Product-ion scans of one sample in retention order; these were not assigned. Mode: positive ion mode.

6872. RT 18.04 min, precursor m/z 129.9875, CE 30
52.2290[88]; 76.9981[100]; 105.7396[91].

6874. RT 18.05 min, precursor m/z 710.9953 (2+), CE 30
99.0803[21]; 101.0598[12]; 103.0387[16]; 110.0362[66]; 115.0753[56]; 117.0909[100]; 131.0701[13]; 133.0857[94]; 149.0233[34]; 157.1222[26]; 159.1376[11]; 175.1328[56]; 177.1121[41]; 184.0444[20]; 186.1237[18]; 188.1031[12]; 193.0496[50]; 200.1217[16]; 206.0577[33]; 221.1381[12]; 233.1749[26]; 237.0755[17]; 244.1655[10]; 258.1632[13]; 281.1023[12]; 389.2498[21]; 417.2451[14]; 447.2922[22]; 475.2862[17]; 505.3342[13]; 533.3292[13]; 563.3759[16]; 621.4222[15]; 679.4588[14]; 710.9950[42]; 795.5401[12].

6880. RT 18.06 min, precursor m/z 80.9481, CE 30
54.0345[5]; 56.9654[16]; 79.0543[5]; 80.9480[100].

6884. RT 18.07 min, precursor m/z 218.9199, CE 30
62.0113[4]; 69.0972[11]; 80.9483[4]; 82.9450[100]; 87.0441[8]; 90.9764[29]; 135.1167[4]; 148.0883[5]; 149.0964[4]; 160.1104[4]; 166.9798[4]; 201.0733[4].

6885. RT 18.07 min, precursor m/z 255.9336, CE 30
89.0595[100]; 102.0913[40]; 120.0031[61]; 129.9880[54]; 133.0855[60]; 163.0733[44]; 181.1891[53].

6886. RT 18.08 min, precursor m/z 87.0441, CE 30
56.0500[5]; 59.0497[7]; 67.9422[5]; 70.0656[21]; 87.0440[100].

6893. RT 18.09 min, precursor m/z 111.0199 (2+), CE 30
50.4405[81]; 55.2727[91]; 61.5062[74]; 63.0654[77]; 78.8723[84]; 98.1402[81]; 181.7849[100].

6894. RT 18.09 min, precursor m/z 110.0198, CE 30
52.7030[97]; 52.7335[83]; 56.2578[93]; 108.4646[100].

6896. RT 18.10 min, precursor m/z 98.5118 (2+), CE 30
55.9350[5]; 56.9117[3]; 56.9428[20]; 57.9354[100]; 66.8482[3]; 69.8854[5]; 72.9375[33]; 75.7640[2]; 79.0547[3]; 81.0699[17]; 87.0041[6]; 90.9475[16]; 97.0096[7]; 112.3815[2]; 113.9634[13]; 114.7418[3]; 115.9641[8]; 116.9717[22]; 125.4169[3]; 131.9740[4]; 150.1029[3]; 153.7513[3].

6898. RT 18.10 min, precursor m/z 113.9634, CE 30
50.5575[74]; 51.5309[87]; 59.1401[77]; 97.3843[74]; 101.9259[100].

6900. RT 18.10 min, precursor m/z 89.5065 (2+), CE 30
55.9349[6]; 57.9354[3]; 71.9406[7]; 72.0812[3]; 72.9375[29]; 74.9979[6]; 75.4963[3]; 77.9989[3]; 84.0029[4]; 86.5055[9]; 87.0040[65]; 87.5055[3]; 88.0041[8]; 95.5106[2]; 96.0091[14]; 97.0094[9]; 98.0133[3]; 98.5118[24]; 99.5121[4]; 108.9581[11]; 110.0198[3]; 112.9665[9]; 113.9635[100]; 114.9660[2]; 115.9638[19]; 116.9717[8]; 130.9772[5]; 131.9740[64]; 133.9744[8]; 154.9900[20]; 156.9904[3].

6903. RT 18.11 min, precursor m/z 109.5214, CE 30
61.7684[89]; 72.7619[82]; 95.0909[100].

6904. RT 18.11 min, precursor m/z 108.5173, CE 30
70.4692[100]; 101.4852[80]; 105.7315[63].

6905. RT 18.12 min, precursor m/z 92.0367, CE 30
52.0188[23]; 55.0423[6]; 59.9308[46]; 60.9311[2]; 61.9283[5]; 63.0616[2]; 65.0265[4]; 66.0218[2]; 76.9333[6]; 77.9415[4]; 79.9972[4]; 86.9412[8]; 89.0019[100]; 90.0004[18].

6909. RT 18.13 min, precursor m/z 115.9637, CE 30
69.5563[100]; 74.0784[42]; 95.8517[45]; 97.4277[58]; 113.1404[42].

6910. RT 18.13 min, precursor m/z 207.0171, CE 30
80.9479[4]; 84.9462[2]; 89.0596[2]; 115.9639[100]; 116.9722[8]; 133.9744[49]; 142.9748[3]; 156.9908[22]; 165.9907[6]; 184.0012[19]; 207.0175[6].

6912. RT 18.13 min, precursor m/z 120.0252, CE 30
60.2120[90]; 70.8652[91]; 77.4791[92]; 93.0019[100]; 110.0956[83].

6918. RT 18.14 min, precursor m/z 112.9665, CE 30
55.9811[88]; 70.8649[100].

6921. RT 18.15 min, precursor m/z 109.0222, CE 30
62.1603[51]; 69.5813[100]; 72.8941[54]; 89.5644[58]; 97.4257[75].

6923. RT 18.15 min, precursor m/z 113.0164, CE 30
50.2659[68]; 50.7505[76]; 51.4403[69]; 55.0241[75]; 57.1631[71]; 59.4208[100]; 89.0037[76]; 97.4234[92].

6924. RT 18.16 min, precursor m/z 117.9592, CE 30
52.8959[92]; 65.6980[100]; 74.4800[95]; 81.1713[94]; 87.0988[99]; 97.2031[96].

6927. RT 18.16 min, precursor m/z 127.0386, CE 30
69.2687[53]; 83.6993[54]; 97.4244[52]; 118.9675[100]; 120.6464[45].

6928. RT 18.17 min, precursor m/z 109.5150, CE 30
62.8340[68]; 70.3459[100]; 80.7572[58].

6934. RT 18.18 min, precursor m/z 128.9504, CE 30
69.6313[100]; 97.4224[71]; 97.4280[53]; 108.7751[51]; 109.0357[49].

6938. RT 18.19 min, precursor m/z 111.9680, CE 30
50.0926[62]; 51.7441[59]; 53.9231[58]; 58.3613[56]; 70.2476[100]; 71.3800[61]; 74.0020[73]; 93.7342[66].

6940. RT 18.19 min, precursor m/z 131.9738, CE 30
66.8891[10]; 72.9374[11]; 88.0043[44]; 89.0021[24]; 97.0095[100]; 98.0072[32]; 111.0200[25]; 115.9638[21].

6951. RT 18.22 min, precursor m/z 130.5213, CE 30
56.9971[60]; 65.9277[55]; 66.8832[60]; 70.0559[100]; 88.0039[63].

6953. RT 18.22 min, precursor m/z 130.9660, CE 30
70.0743[60]; 81.0993[41]; 97.0095[100]; 115.9633[49].

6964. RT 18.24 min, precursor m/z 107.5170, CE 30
63.0015[42]; 68.9365[100]; 68.9404[83]; 97.3626[36]; 97.4224[65]; 97.4284[52].

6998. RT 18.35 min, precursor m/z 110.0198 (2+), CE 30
55.0668[100]; 56.2454[77]; 66.0240[90]; 70.1528[90]; 88.8338[83]; 90.8685[83]; 92.0827[82]; 106.2852[87]; 130.7954[82]; 153.5161[88]; 209.7102[92].

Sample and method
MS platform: Thermo Scientific Q Exactive Plus
